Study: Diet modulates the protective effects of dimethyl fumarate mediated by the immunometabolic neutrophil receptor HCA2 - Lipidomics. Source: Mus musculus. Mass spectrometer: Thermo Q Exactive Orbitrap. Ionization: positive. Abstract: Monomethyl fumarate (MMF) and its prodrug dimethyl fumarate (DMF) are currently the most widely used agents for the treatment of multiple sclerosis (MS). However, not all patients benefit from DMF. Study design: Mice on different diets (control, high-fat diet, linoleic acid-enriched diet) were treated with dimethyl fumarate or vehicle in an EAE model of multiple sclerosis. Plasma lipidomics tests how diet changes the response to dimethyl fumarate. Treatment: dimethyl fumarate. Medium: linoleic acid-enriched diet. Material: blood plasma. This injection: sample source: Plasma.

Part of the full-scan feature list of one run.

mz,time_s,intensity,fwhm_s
369.350,301,2.4e6,9
511.281,301,1.5e6,13
552.308,301,1.4e6,11
473.316,301,1.2e6,9
1487.865,301,1.1e6,9
1067.562,301,8.8e5,11
443.101,301,6.0e5,9
1135.550,301,3.8e5,11
968.621,301,3.7e5,59
809.510,301,3.2e5,26
495.298,301,3.1e5,9
800.706,301,2.9e5,23
809.712,301,2.9e5,15
875.556,301,2.9e5,35
995.622,301,2.7e5,9
844.933,301,2.6e5,19
648.458,301,2.6e5,11
631.162,301,2.5e5,10
858.554,301,2.4e5,49
800.907,301,2.3e5,49
774.492,301,2.2e5,57
579.269,304,8.6e5,13
1187.687,304,7.3e5,7
908.573,304,2.7e5,24
919.580,304,2.6e5,31
862.547,304,2.4e5,39
647.257,307,6.9e5,14
715.244,307,2.7e5,13
633.496,311,1.4e6,11
621.496,311,9.4e5,11
1024.660,311,4.8e5,49
655.478,311,4.6e5,11
1002.394,311,4.5e5,60
897.565,311,3.9e5,27
643.478,311,3.5e5,11
1012.650,311,3.0e5,28
1046.169,311,3.0e5,48
919.330,311,2.6e5,24
886.561,311,2.6e5,33
1116.710,311,2.4e5,50
1068.181,311,2.3e5,40
948.719,311,2.3e5,7
908.322,311,2.2e5,33
882.558,311,2.2e5,11
934.640,312,7.8e6,9
939.595,312,7.0e6,9
955.568,312,6.9e6,9
665.522,312,6.8e5,9
947.363,312,5.8e5,54
980.381,312,5.6e5,51
1002.143,312,5.4e5,46
991.388,312,5.4e5,55
1046.925,312,3.9e5,41
924.595,312,3.4e5,64
1023.653,312,3.2e5,40
1034.911,312,3.0e5,50
871.550,312,2.8e5,33
849.545,312,2.7e5,50
1058.434,312,2.6e5,25
536.407,312,2.5e5,11
426.336,312,2.4e5,7
864.546,312,2.4e5,33
687.504,312,2.3e5,9
1057.426,312,2.3e5,39
1138.726,312,2.2e5,65
1045.919,312,2.2e5,42
1012.898,315,3.8e5,53
690.309,315,2.4e5,8
910.093,315,2.4e5,32
1057.175,315,2.3e5,44
510.370,315,2.2e5,8
554.334,317,9.0e5,13
990.634,317,3.3e5,62
876.569,317,2.3e5,46
700.495,319,8.9e5,14
592.433,319,6.6e5,14
969.124,319,6.6e5,52
722.533,319,6.0e5,16
936.356,319,5.5e5,52
979.879,319,5.3e5,55
1013.150,319,4.9e5,53
1001.892,319,4.7e5,50
1035.666,319,4.4e5,48
1023.905,319,3.9e5,46
1047.427,319,3.8e5,20
1024.156,319,3.7e5,51
899.338,319,3.3e5,53
1046.419,319,3.3e5,46
1035.414,319,3.1e5,50
910.345,319,2.9e5,54
888.081,319,2.8e5,34
1057.932,319,2.6e5,40
564.438,321,2.0e6,13
566.418,321,1.2e6,12
560.405,321,7.4e5,13
991.137,321,6.7e5,49
663.507,321,6.3e5,13
980.130,321,6.0e5,59
1013.906,321,5.9e5,35
1025.164,321,5.8e5,34
968.872,321,5.2e5,61
1047.177,321,4.6e5,26
586.420,321,3.3e5,9
902.582,321,3.1e5,74
832.545,321,2.7e5,48
1068.938,321,2.6e5,23
1007.657,321,2.5e5,26
865.814,321,2.2e5,50
538.423,324,4.3e6,14
854.809,324,2.3e5,34
1002.900,328,7.5e5,34
451.339,328,6.8e5,9
958.117,328,6.0e5,60
1025.667,328,3.3e5,32
810.783,328,3.1e5,39
821.789,328,3.0e5,43
843.802,328,2.7e5,29
832.796,328,2.5e5,29
854.557,328,2.2e5,36
980.887,330,9.3e5,39
1003.151,330,8.1e5,30
991.894,330,8.1e5,38
980.634,330,7.1e5,51
969.628,330,6.8e5,49
510.452,330,5.1e5,13
990.886,330,4.7e5,50
914.092,330,4.4e5,47
924.847,330,4.1e5,48
1003.654,330,4.0e5,32
496.376,330,2.2e5,8
684.502,331,7.4e5,11
957.866,331,5.5e5,60
992.648,331,4.8e5,39
389.973,331,2.7e5,109
963.629,331,2.6e5,43
590.455,331,2.3e5,7
662.520,331,2.2e5,7
962.620,331,2.1e5,48
790.560,331,2.1e5,7
992.145,333,8.9e5,34
969.880,333,8.7e5,43
948.119,333,8.4e5,38
936.861,333,7.4e5,44
946.860,333,5.5e5,47
788.769,333,2.8e5,31
484.436,333,2.7e5,7
777.763,333,2.7e5,31
1233.731,335,9.5e5,11
970.132,335,9.0e5,34
947.868,335,8.2e5,43
1001.652,335,6.9e5,41
947.111,335,6.0e5,51
1255.713,335,5.2e5,11
925.099,335,4.7e5,50
665.496,335,3.6e5,12
592.460,335,3.5e5,21
891.826,335,2.5e5,55
766.756,335,2.3e5,24
959.125,337,1.1e6,40
914.848,337,5.5e5,37
651.385,339,1.1e6,9
624.447,339,1.0e6,9
915.100,339,6.8e5,39
935.853,339,5.9e5,38
937.363,339,5.6e5,39
1184.435,339,3.8e5,34
902.834,339,3.3e5,36
1228.795,339,3.2e5,32
1030.671,339,3.2e5,35
799.776,339,2.9e5,32
932.608,339,2.7e5,52
1125.061,339,2.3e5,53
958.874,342,9.8e5,40
948.370,342,7.5e5,33
888.332,342,6.1e5,31
942.620,342,6.0e5,33
986.645,342,5.8e5,29
441.297,342,5.3e5,25
800.029,342,5.2e5,62
946.608,342,5.1e5,68
971.970,342,5.0e5,27
892.079,342,4.9e5,43
767.763,342,4.9e5,48
888.585,342,4.4e5,52
892.330,342,4.4e5,43
921.351,342,4.0e5,21
1015.996,342,3.8e5,25
870.066,342,3.7e5,27
888.835,342,3.2e5,51
899.087,342,2.9e5,35
805.470,342,2.7e5,10
891.575,342,2.7e5,55
1213.450,342,2.6e5,53
1095.710,342,2.6e5,41
1124.389,342,2.4e5,26
801.582,342,2.2e5,13
919.605,342,2.2e5,21
755.561,343,7.5e6,13
760.516,343,4.8e6,13
480.278,343,3.3e6,13
738.534,343,2.2e6,11
498.288,343,2.1e6,13
737.482,343,1.3e6,15
855.313,343,1.2e6,30
685.468,343,1.0e6,13
462.267,343,9.6e5,11
833.300,343,8.8e5,47
774.564,343,8.3e5,18
925.855,343,7.7e5,44
947.615,343,7.2e5,43
811.789,343,6.2e5,46
629.501,343,5.5e5,10
927.944,343,5.2e5,31
845.061,343,4.9e5,31
913.841,343,4.9e5,51
1001.321,343,4.5e5,32
915.350,343,4.4e5,29
935.601,343,4.4e5,64
903.086,343,4.2e5,48
877.830,343,3.8e5,51
881.829,343,3.6e5,37
856.574,343,3.5e5,30
870.317,343,3.1e5,46
1090.712,343,3.0e5,38
582.450,343,2.8e5,9
1169.423,343,2.8e5,46
1154.076,343,2.7e5,35
837.551,343,2.4e5,57
1228.125,343,2.2e5,41
782.497,346,5.1e6,13
610.421,346,2.6e6,13
776.580,346,2.3e6,13
850.485,346,1.8e6,11
918.473,346,1.3e6,11
750.508,346,1.2e6,13
844.306,346,9.7e5,52
820.548,346,7.3e5,19
772.489,346,6.9e5,11
925.603,346,6.8e5,48
796.549,346,6.7e5,18
682.487,346,5.8e5,11
979.626,346,5.1e5,65
957.295,346,4.8e5,30
899.841,346,4.8e5,22
838.559,346,4.7e5,28
1184.770,346,4.3e5,33
986.459,346,4.3e5,11
903.336,346,4.2e5,55
881.073,346,3.4e5,41
1155.084,346,3.3e5,39
1214.120,346,3.1e5,27
848.053,346,2.7e5,39
911.100,346,2.6e5,43
1090.044,346,2.5e5,46
1110.050,346,2.4e5,41
770.533,346,2.4e5,19
826.796,346,2.2e5,28
1183.092,346,2.2e5,31
826.545,346,2.2e5,75
907.590,346,2.2e5,33
1242.800,346,2.1e5,39
606.449,349,1.0e7,15
628.431,349,7.6e6,12
338.341,349,3.4e6,9
798.563,349,1.8e6,13
740.445,349,1.0e6,12
546.353,349,8.3e5,13
613.384,349,7.7e5,12
877.576,349,7.0e5,46
688.431,349,6.6e5,12
811.035,349,6.2e5,50
866.068,349,5.6e5,50
904.346,349,5.3e5,25
910.597,349,4.8e5,50
544.338,349,4.3e5,13
802.594,349,4.2e5,24
772.548,349,4.0e5,24
1213.786,349,3.8e5,35
921.600,349,3.6e5,37
1125.398,349,3.5e5,32
1155.419,349,3.1e5,29
871.073,349,3.0e5,32
1184.098,349,2.7e5,39
840.300,349,2.2e5,19
1344.764,352,1.9e6,12
866.319,352,6.8e5,51
833.048,352,6.6e5,56
822.042,352,6.6e5,55
844.055,352,6.2e5,50
855.815,352,5.5e5,48
1060.693,352,5.4e5,50
855.061,352,5.3e5,54
877.325,352,5.2e5,52
1198.774,352,3.5e5,43
884.252,352,3.4e5,32
870.823,352,3.3e5,39
881.324,352,3.2e5,49
1052.356,352,2.9e5,40
818.286,352,2.8e5,19
818.036,352,2.8e5,28
859.310,352,2.7e5,41
1153.740,352,2.6e5,51
1105.054,352,2.2e5,23
602.415,355,5.6e6,12
676.491,355,4.0e6,16
698.473,355,1.9e6,12
822.293,355,1.0e6,48
665.496,355,1.0e6,19
990.668,355,9.3e5,8
845.313,355,5.0e5,24
845.562,355,3.9e5,26
543.342,355,3.9e5,14
913.269,355,3.6e5,36
877.074,355,3.5e5,53
898.593,355,3.5e5,38
309.278,355,3.1e5,86
878.080,355,3.1e5,49
1075.369,355,3.1e5,37
859.563,355,2.7e5,33
1111.057,355,2.7e5,36
812.797,355,2.5e5,19
1080.701,355,2.5e5,69
748.488,358,9.9e5,13
811.286,358,8.7e5,47
833.802,358,5.7e5,47
816.575,358,5.5e5,19
837.804,358,2.4e5,46
726.507,361,4.5e6,15
800.531,361,9.9e5,35
800.280,361,9.3e5,44
789.273,361,8.9e5,51
811.538,361,8.8e5,49
1061.029,361,6.3e5,33
1046.018,361,5.5e5,55
1076.039,361,4.3e5,42
1215.722,361,3.2e5,9
1370.780,361,3.2e5,11
1076.373,361,2.8e5,31
1081.706,361,2.3e5,35
789.022,363,5.2e5,60
767.009,363,4.1e5,55
1008.331,363,3.3e5,39
1052.020,363,2.7e5,48
586.450,363,2.4e5,10
626.442,363,2.2e5,10
778.267,365,7.8e5,46
604.460,365,6.6e5,15
778.016,365,4.9e5,59
582.366,365,4.3e5,15
756.506,365,4.3e5,55
1076.710,365,2.5e5,32
1037.345,365,2.4e5,46
648.425,365,2.3e5,12
562.450,367,9.9e5,10
780.554,367,9.7e5,14
606.414,367,5.5e5,10
1047.696,367,4.8e5,22
592.460,367,4.5e5,10
1048.031,367,4.2e5,22
584.432,367,3.0e5,10
744.996,367,2.6e5,60
475.297,367,2.6e5,7
820.891,367,2.3e5,16
1001.993,369,1.2e6,46
1016.668,369,1.1e6,41
767.261,369,6.6e5,37
1047.359,369,5.2e5,33
993.321,369,2.9e5,40
1066.361,369,2.4e5,37
649.528,371,2.3e6,11
1031.344,371,7.7e5,38
671.510,371,7.2e5,11
792.477,371,3.3e5,14
757.009,371,3.0e5,39
934.621,371,2.6e5,40
733.990,371,2.2e5,33
702.507,373,1.1e7,14
943.961,373,1.5e6,41
724.489,373,1.4e6,14
957.967,373,1.4e6,49
987.318,373,1.3e6,51
756.254,373,5.9e5,35
745.498,373,3.9e5,39
768.015,373,3.2e5,44
756.003,373,3.0e5,63
949.297,373,2.8e5,35
734.241,373,2.8e5,31
1051.684,373,2.5e5,78
1037.010,373,2.3e5,28
661.528,374,5.6e6,12
683.510,374,1.8e6,12
972.642,374,1.5e6,54
693.554,374,1.1e6,10
944.296,374,9.6e5,38
774.564,374,9.5e5,22
776.579,374,5.9e5,15
745.248,374,4.2e5,39
974.991,374,4.1e5,21
715.536,374,3.0e5,10
606.476,377,1.2e6,12
